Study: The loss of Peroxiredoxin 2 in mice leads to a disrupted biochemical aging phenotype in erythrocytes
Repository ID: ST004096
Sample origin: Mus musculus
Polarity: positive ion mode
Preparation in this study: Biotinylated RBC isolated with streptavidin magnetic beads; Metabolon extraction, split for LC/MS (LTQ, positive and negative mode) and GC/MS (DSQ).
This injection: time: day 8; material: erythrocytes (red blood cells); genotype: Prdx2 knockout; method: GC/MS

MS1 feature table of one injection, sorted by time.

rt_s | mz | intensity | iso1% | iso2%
745 | 134.3 | 1.1e5 | - | -
745 | 133.2 | 2.6e5 | - | -
745 | 105.0 | 2.5e5 | - | -
745 | 71.2 | 2.4e5 | - | -
745 | 132.6 | 2.4e5 | - | -
745 | 103.9 | 2.1e5 | - | -
745 | 69.1 | 2.1e5 | - | -
745 | 90.0 | 1.7e5 | - | -
745 | 77.1 | 1.7e5 | - | -
745 | 56.2 | 1.6e5 | - | -
745 | 78.1 | 1.3e5 | - | -
745 | 119.1 | 1.1e5 | - | -
745 | 299.1 | 1.1e5 | - | -
745 | 117.1 | 1.1e5 | - | -
745 | 70.4 | 8.8e4 | - | -
745 | 65.1 | 7.2e4 | - | -
745 | 79.1 | 6.8e4 | - | -
745 | 106.2 | 6.6e4 | - | -
745 | 83.1 | 6.6e4 | - | -
745 | 301.4 | 6.6e4 | - | -
745 | 67.1 | 6.3e4 | - | -
745 | 85.1 | 8.4e4 | - | -
745 | 300.2 | 6.9e4 | - | -
746 | 72.1 | 6.4e4 | - | -
747 | 146.7 | 1.9e5 | - | -
748 | 96.1 | 7.2e4 | - | -
748 | 192.6 | 6.1e4 | - | -
748 | 193.2 | 8.8e4 | - | -
748 | 221.2 | 6.4e4 | - | -
748 | 205.1 | 6.3e4 | - | -
749 | 74.2 | 7.4e4 | - | -
750 | 148.0 | 1.1e5 | - | -
750 | 206.2 | 1.4e5 | - | -
750 | 86.2 | 7.1e4 | - | -
751 | 204.1 | 7.7e4 | - | -
751 | 191.1 | 9.5e4 | - | -
751 | 216.8 | 6.0e4 | - | -
751 | 75.2 | 1.2e5 | - | -
751 | 117.0 | 7.1e4 | - | -
753 | 66.1 | 6.5e4 | - | -
754 | 96.0 | 6.9e4 | - | -
754 | 266.9 | 6.3e4 | - | -
754 | 57.1 | 1.3e5 | - | -
754 | 97.1 | 1.0e5 | - | -
754 | 83.1 | 7.2e4 | - | -
754 | 280.7 | 6.6e4 | - | -
754 | 98.1 | 6.3e4 | - | -
755 | 69.1 | 7.7e4 | - | -
755 | 341.1 | 6.1e4 | - | -
755 | 146.7 | 1.4e5 | - | -
755 | 193.1 | 5.9e4 | - | -
755 | 93.1 | 1.4e5 | - | -
755 | 105.2 | 1.1e5 | - | -
755 | 133.2 | 1.1e5 | - | -
755 | 72.2 | 9.8e4 | - | -
755 | 81.1 | 8.5e4 | - | -
755 | 107.1 | 8.4e4 | - | -
755 | 78.2 | 8.4e4 | - | -
755 | 121.1 | 7.6e4 | - | -
755 | 76.5 | 7.0e4 | - | -
755 | 150.1 | 6.1e4 | - | -
756 | 80.1 | 2.2e5 | - | -
756 | 79.0 | 2.2e5 | - | -
756 | 117.0 | 1.8e5 | - | -
756 | 55.1 | 1.6e5 | - | -
756 | 67.1 | 1.4e5 | - | -
756 | 104.9 | 1.2e5 | - | -
756 | 94.1 | 1.1e5 | - | -
756 | 106.1 | 1.0e5 | - | -
756 | 135.2 | 9.1e4 | - | -
756 | 95.1 | 8.0e4 | - | -
756 | 120.2 | 7.6e4 | - | -
756 | 129.2 | 6.8e4 | - | -
756 | 132.0 | 6.0e4 | - | -
756 | 91.1 | 2.1e5 | - | -
756 | 74.1 | 1.0e5 | - | -
756 | 119.1 | 9.2e4 | - | -
756 | 131.0 | 8.0e4 | - | -
757 | 281.2 | 1.6e5 | - | -
757 | 77.1 | 8.6e4 | - | -
757 | 146.3 | 1.0e5 | - | -
757 | 282.2 | 6.1e4 | - | -
757 | 258.2 | 1.9e5 | - | -
757 | 341.0 | 6.0e4 | - | -
758 | 191.1 | 9.1e4 | - | -
758 | 75.2 | 1.4e5 | - | -
759 | 57.2 | 5.9e4 | - | -
760 | 205.6 | 6.0e4 | - | -
760 | 69.1 | 6.9e4 | - | -
760 | 91.1 | 6.3e4 | - | -
760 | 93.0 | 7.0e4 | - | -
760 | 96.1 | 6.6e4 | - | -
760 | 267.1 | 6.2e4 | - | -
760 | 341.0 | 6.1e4 | - | -
761 | 206.3 | 1.1e5 | - | -
761 | 76.8 | 7.2e4 | - | -
762 | 299.1 | 1.4e5 | 25 | -
762 | 149.2 | 8.1e4 | - | -
762 | 209.1 | 1.2e5 | - | -
763 | 318.4 | 8.6e4 | - | -
763 | 267.2 | 6.9e4 | - | -
763 | 318.1 | 6.0e4 | - | -
763 | 77.1 | 8.0e4 | - | -
763 | 298.9 | 1.1e5 | - | -
764 | 148.1 | 6.0e4 | - | -
764 | 191.1 | 9.3e4 | 23 | -
764 | 55.2 | 8.2e4 | - | -
765 | 74.2 | 8.2e4 | - | -
765 | 193.1 | 6.4e4 | - | -
765 | 282.3 | 6.1e4 | - | -
765 | 72.3 | 6.1e4 | - | -
768 | 299.1 | 8.0e4 | - | -
768 | 341.1 | 6.0e4 | - | -
769 | 146.3 | 6.1e4 | - | -
771 | 148.1 | 8.9e4 | - | -
771 | 245.2 | 1.7e5 | 24 | 13
771 | 299.2 | 9.1e4 | 34 | -
771 | 204.3 | 6.3e4 | - | -
771 | 205.4 | 6.3e4 | - | -
772 | 283.2 | 6.4e4 | - | -
773 | 267.1 | 6.2e4 | - | -
773 | 96.2 | 8.5e4 | - | -
773 | 116.9 | 7.0e4 | - | -
773 | 221.2 | 1.1e5 | - | -
773 | 148.2 | 1.0e5 | - | -
773 | 355.2 | 7.0e4 | - | -
774 | 72.1 | 6.1e4 | - | -
774 | 146.3 | 8.9e4 | - | -
774 | 341.1 | 8.6e4 | 36 | -
774 | 204.2 | 6.2e4 | - | -
775 | 267.1 | 7.2e4 | - | -
776 | 206.5 | 1.3e5 | - | -
776 | 340.7 | 7.4e4 | - | -
776 | 299.2 | 9.3e4 | - | -
776 | 132.7 | 7.3e4 | - | -
776 | 267.1 | 6.2e4 | - | -
777 | 77.1 | 7.7e4 | - | -
777 | 96.0 | 8.0e4 | - | -
777 | 193.1 | 6.0e4 | 22 | -
778 | 74.0 | 7.9e4 | - | -
778 | 133.0 | 7.4e4 | - | -
779 | 77.1 | 8.5e4 | - | -
779 | 204.4 | 6.6e4 | - | -
779 | 189.2 | 6.4e4 | - | -
780 | 280.6 | 9.8e4 | - | -
780 | 74.2 | 8.2e4 | - | -
781 | 59.2 | 5.9e4 | - | -
782 | 81.3 | 6.5e4 | - | -
782 | 280.7 | 9.1e4 | - | -
782 | 283.1 | 8.1e4 | - | -
783 | 135.0 | 6.5e4 | - | -
783 | 66.0 | 7.0e4 | - | -
784 | 193.2 | 9.1e4 | - | -
784 | 341.1 | 8.9e4 | - | -
784 | 78.1 | 5.9e4 | - | -
784 | 71.1 | 2.7e5 | - | -
784 | 104.0 | 2.5e5 | - | -
784 | 69.1 | 2.1e5 | - | -
784 | 134.2 | 1.6e5 | - | -
784 | 56.2 | 1.5e5 | - | -
784 | 89.9 | 1.5e5 | - | -
784 | 78.0 | 1.5e5 | - | -
784 | 299.2 | 1.2e5 | - | -
784 | 106.1 | 1.1e5 | - | -
784 | 89.1 | 1.1e5 | - | -
784 | 70.1 | 9.6e4 | - | -
784 | 148.1 | 9.4e4 | - | -
784 | 77.1 | 8.2e4 | - | -
784 | 67.2 | 6.9e4 | - | -
784 | 83.2 | 6.3e4 | - | -
784 | 54.2 | 6.2e4 | - | -
784 | 79.1 | 6.2e4 | - | -
784 | 104.2 | 1.9e5 | - | -
784 | 119.0 | 1.8e5 | - | -
784 | 85.1 | 1.1e5 | - | -
784 | 132.1 | 1.0e5 | - | -
784 | 205.3 | 8.4e4 | - | -
784 | 131.3 | 8.2e4 | - | -
784 | 72.1 | 7.5e4 | - | -
784 | 81.2 | 6.7e4 | - | -
784 | 65.0 | 6.7e4 | - | -
784 | 103.1 | 6.6e4 | - | -
785 | 267.1 | 6.1e4 | - | -
785 | 95.9 | 1.1e5 | - | -
786 | 74.2 | 8.7e4 | - | -
786 | 372.2 | 1.3e5 | 20 | -
786 | 96.2 | 1.0e5 | - | -
787 | 132.7 | 6.8e4 | - | -
787 | 148.3 | 9.0e4 | - | -
787 | 70.2 | 8.3e4 | - | -
787 | 55.3 | 7.4e4 | - | -
787 | 71.2 | 7.3e4 | - | -
789 | 283.2 | 7.0e4 | - | -
790 | 91.2 | 6.2e4 | - | -
790 | 148.2 | 7.0e4 | - | -
790 | 77.0 | 6.9e4 | - | -
790 | 119.2 | 6.4e4 | - | -
790 | 78.6 | 5.9e4 | - | -
791 | 341.1 | 1.2e5 | - | -
791 | 206.3 | 1.2e5 | - | -
791 | 193.1 | 8.3e4 | - | -
792 | 283.1 | 7.7e4 | - | -
792 | 94.4 | 8.0e4 | - | -
792 | 281.1 | 2.0e5 | - | -
792 | 75.1 | 1.9e5 | - | -
792 | 146.6 | 1.2e5 | - | -
792 | 55.2 | 6.0e4 | - | -
793 | 119.1 | 6.5e4 | - | -
793 | 69.2 | 5.9e4 | - | -
793 | 191.4 | 7.3e4 | - | -
793 | 97.1 | 7.1e4 | - | -
793 | 267.2 | 6.9e4 | - | -
793 | 221.2 | 7.2e4 | - | -
794 | 72.0 | 6.7e4 | - | -
794 | 206.2 | 8.7e4 | - | -
794 | 300.2 | 6.3e4 | - | -
794 | 96.1 | 6.4e4 | - | -
794 | 68.8 | 6.3e4 | - | -
796 | 221.1 | 1.1e5 | - | -
796 | 355.2 | 6.5e4 | - | -
796 | 429.0 | 6.1e4 | - | -
796 | 281.1 | 2.4e5 | - | -
797 | 117.1 | 6.5e4 | - | -
797 | 146.6 | 1.1e5 | - | -
797 | 96.1 | 9.0e4 | - | -
797 | 220.6 | 6.7e4 | - | -
797 | 134.8 | 6.0e4 | - | -
798 | 205.8 | 8.5e4 | - | -
798 | 66.1 | 9.4e4 | - | -
798 | 206.5 | 1.8e5 | - | -
799 | 197.1 | 7.7e4 | - | -
799 | 149.1 | 6.1e4 | - | -
799 | 66.1 | 6.4e4 | - | -
800 | 69.1 | 6.3e4 | - | -
800 | 193.2 | 7.6e4 | - | -
800 | 72.2 | 1.0e5 | - | -
801 | 93.0 | 6.1e4 | - | -
801 | 209.1 | 1.3e5 | - | -
801 | 59.1 | 6.3e4 | - | -
801 | 146.7 | 1.3e5 | - | -
802 | 266.7 | 7.0e4 | - | -
802 | 221.1 | 9.6e4 | - | -
802 | 193.2 | 8.1e4 | - | -
802 | 342.1 | 5.9e4 | - | -
802 | 273.1 | 1.4e5 | 29 | -
802 | 359.2 | 7.7e4 | - | -
802 | 131.2 | 7.1e4 | - | -
802 | 346.3 | 6.6e4 | - | -
803 | 55.0 | 1.0e5 | - | -
803 | 156.2 | 7.8e4 | - | -
803 | 95.2 | 5.9e4 | - | -
803 | 71.8 | 9.1e4 | - | -
803 | 132.1 | 6.1e4 | - | -
803 | 91.1 | 7.4e4 | - | -
804 | 299.2 | 8.6e4 | - | -
805 | 327.1 | 7.6e4 | 18 | -
805 | 67.1 | 6.0e4 | - | -
805 | 205.6 | 9.3e4 | - | -
805 | 312.4 | 6.1e4 | - | -
806 | 311.2 | 1.6e5 | - | -
806 | 146.4 | 9.0e4 | - | -
806 | 74.1 | 8.8e4 | - | -
806 | 192.1 | 6.1e4 | - | -
806 | 298.9 | 9.5e4 | - | -
806 | 206.0 | 8.9e4 | - | -
807 | 267.2 | 7.5e4 | - | -
807 | 299.3 | 6.2e4 | - | -
807 | 148.3 | 6.1e4 | - | -
808 | 283.2 | 6.5e4 | - | -
808 | 341.1 | 2.2e5 | - | -
808 | 72.5 | 1.3e5 | - | -
808 | 205.2 | 7.8e4 | - | -
809 | 135.1 | 6.8e4 | - | -
809 | 93.1 | 6.4e4 | - | -
810 | 343.0 | 6.5e4 | - | -
810 | 193.1 | 9.6e4 | - | -
810 | 197.2 | 6.3e4 | - | -
810 | 96.4 | 6.3e4 | - | -
811 | 312.2 | 7.1e4 | - | -
811 | 149.1 | 6.9e4 | - | -
811 | 59.0 | 6.2e4 | - | -
812 | 283.1 | 6.7e4 | - | -
812 | 267.1 | 9.9e4 | 28 | -
812 | 148.1 | 8.6e4 | - | -
813 | 205.2 | 8.2e4 | - | -
813 | 311.3 | 1.2e5 | - | -
814 | 96.4 | 7.8e4 | - | -
814 | 119.0 | 6.1e4 | - | -
815 | 205.0 | 6.0e4 | - | -
815 | 149.2 | 8.2e4 | - | -
816 | 355.2 | 9.0e4 | - | -
816 | 221.2 | 1.1e5 | - | -
816 | 193.1 | 9.7e4 | - | -
816 | 135.1 | 7.3e4 | - | -
816 | 95.8 | 7.1e4 | - | -
816 | 146.4 | 6.7e4 | - | -
816 | 429.3 | 6.1e4 | - | -
817 | 55.1 | 7.7e4 | - | -
817 | 204.2 | 8.9e4 | - | -
817 | 184.6 | 6.4e4 | - | -
817 | 327.2 | 6.4e4 | - | -
818 | 326.4 | 6.3e4 | - | -
818 | 298.9 | 7.9e4 | - | -
819 | 191.0 | 1.6e5 | - | -
819 | 429.3 | 6.0e4 | 45 | -
819 | 218.3 | 6.0e4 | - | -
819 | 72.0 | 9.2e4 | - | -
819 | 192.3 | 7.2e4 | - | -
819 | 267.2 | 6.7e4 | - | -
819 | 204.9 | 6.2e4 | - | -
820 | 96.0 | 1.3e5 | - | -
820 | 55.3 | 5.9e4 | - | -
820 | 133.0 | 1.2e5 | - | -
820 | 265.1 | 8.8e4 | - | -
820 | 283.3 | 7.2e4 | - | -
820 | 97.1 | 6.8e4 | - | -
820 | 69.1 | 6.5e4 | - | -
820 | 134.8 | 6.2e4 | - | -
821 | 148.1 | 9.7e4 | - | -
821 | 119.1 | 7.0e4 | - | -
821 | 325.1 | 6.7e4 | - | -
822 | 315.2 | 7.3e4 | - | -
822 | 377.2 | 6.1e4 | - | -
822 | 205.2 | 6.0e4 | - | -
822 | 131.1 | 7.6e4 | - | -
822 | 267.1 | 1.1e5 | - | -
823 | 283.1 | 9.7e4 | - | -
824 | 206.1 | 1.2e5 | - | -
824 | 72.4 | 1.5e5 | - | -
824 | 299.1 | 9.6e4 | - | -
825 | 132.4 | 6.0e4 | - | -
826 | 355.2 | 7.3e4 | - | -
826 | 192.1 | 1.3e5 | - | -
826 | 148.2 | 1.0e5 | - | -
826 | 205.5 | 8.9e4 | - | -
826 | 265.2 | 6.5e4 | - | -
827 | 93.0 | 7.5e4 | - | -
827 | 147.4 | 1.4e5 | - | -
827 | 193.1 | 1.1e5 | - | -
828 | 221.2 | 1.1e5 | - | -
828 | 95.4 | 7.6e4 | - | -
828 | 429.1 | 6.6e4 | - | -
828 | 132.9 | 9.8e4 | - | -
828 | 206.4 | 2.8e5 | - | -
829 | 69.1 | 6.4e4 | - | -
829 | 55.2 | 6.2e4 | - | -
830 | 205.4 | 1.0e5 | - | -
830 | 311.1 | 7.2e4 | - | -
830 | 118.9 | 8.0e4 | - | -
831 | 133.2 | 1.1e5 | - | -
831 | 72.2 | 1.1e5 | - | -
831 | 96.1 | 1.1e5 | - | -
831 | 55.0 | 1.1e5 | - | -
831 | 131.2 | 8.0e4 | - | -
831 | 144.2 | 9.6e4 | - | -
831 | 130.7 | 9.8e4 | - | -
831 | 69.1 | 7.4e4 | - | -
832 | 146.5 | 1.1e5 | - | -
832 | 266.9 | 8.7e4 | - | -
832 | 265.0 | 8.2e4 | - | -
832 | 248.8 | 9.0e4 | - | -
832 | 327.1 | 7.9e4 | - | -
833 | 267.3 | 1.1e5 | - | -
833 | 133.2 | 1.1e5 | - | -
833 | 177.1 | 7.6e4 | - | -
834 | 57.2 | 5.9e4 | - | -
834 | 129.0 | 7.9e4 | - | -
834 | 324.9 | 7.4e4 | - | -
834 | 298.9 | 6.0e4 | - | -
835 | 193.2 | 1.2e5 | - | -
835 | 221.1 | 1.1e5 | - | -
835 | 355.2 | 8.8e4 | - | -
835 | 74.1 | 1.2e5 | - | -
835 | 280.6 | 9.5e4 | - | -
835 | 149.1 | 9.1e4 | - | -
835 | 145.2 | 7.0e4 | - | -
836 | 95.6 | 6.9e4 | - | -
836 | 78.2 | 6.1e4 | - | -
836 | 205.4 | 6.8e4 | - | -
836 | 117.2 | 7.2e4 | - | -
837 | 342.0 | 8.3e4 | - | -
837 | 205.0 | 1.1e5 | - | -
838 | 69.3 | 6.0e4 | - | -
838 | 220.9 | 9.7e4 | - | -
838 | 205.9 | 8.0e4 | - | -
838 | 430.3 | 7.1e4 | - | -
838 | 177.2 | 5.9e4 | - | -
839 | 266.6 | 7.5e4 | - | -
840 | 59.1 | 6.9e4 | - | -
840 | 72.3 | 1.6e5 | - | -
840 | 327.0 | 7.9e4 | - | -
840 | 145.2 | 6.2e4 | - | -
840 | 75.2 | 1.2e5 | - | -
840 | 266.3 | 7.6e4 | - | -
840 | 68.9 | 5.9e4 | - | -
841 | 190.9 | 1.4e5 | - | -
841 | 74.3 | 8.0e4 | - | -
841 | 340.7 | 1.8e5 | - | -
842 | 135.0 | 8.5e4 | - | -
842 | 57.1 | 7.8e4 | - | -
